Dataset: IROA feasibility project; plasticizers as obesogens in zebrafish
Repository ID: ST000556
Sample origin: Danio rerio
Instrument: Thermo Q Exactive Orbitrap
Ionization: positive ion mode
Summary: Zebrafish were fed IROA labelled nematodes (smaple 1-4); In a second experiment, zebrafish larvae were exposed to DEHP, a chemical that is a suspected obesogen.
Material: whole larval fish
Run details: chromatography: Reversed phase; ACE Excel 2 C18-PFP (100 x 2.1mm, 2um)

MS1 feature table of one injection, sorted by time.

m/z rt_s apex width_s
369.350 1005 1.8e5 118
721.573 1009 5.9e4 25
74.096 1012 8.5e4 50
80.948 1013 1.4e5 58
216.922 1013 1.2e5 28
107.967 1013 9.7e4 76
230.140 1013 8.7e4 57
167.100 1013 8.1e4 127
699.593 1013 7.6e4 23
90.526 1014 7.2e4 2
90.976 1015 2.2e5 43
122.547 1015 1.1e5 21
141.102 1015 5.5e4 23
104.107 1015 1.8e5 28
123.092 1016 1.3e5 25
108.081 1016 8.4e4 19
72.081 1016 8.0e4 20
353.218 1016 6.4e4 26
177.113 1016 6.7e4 50
143.081 1016 3.7e5 141
119.089 1017 5.5e4 269
114.091 1017 5.2e4 74
82.945 1017 5.0e4 47
90.526 1017 7.4e4 3
156.042 1017 1.8e5 77
330.204 1017 9.0e4 46
206.140 1018 6.2e4 26
133.076 1018 5.4e4 22
126.077 1018 4.9e4 12
226.951 1019 1.4e5 27
111.066 1019 1.3e5 23
94.065 1019 1.0e5 26
146.980 1019 2.3e5 31
88.076 1019 2.1e5 24
165.113 1019 2.5e5 73
764.523 1020 1.1e5 3
112.087 1021 2.5e5 1
128.082 1021 1.9e5 1
151.098 1021 1.2e5 3
86.060 1021 7.7e4 2
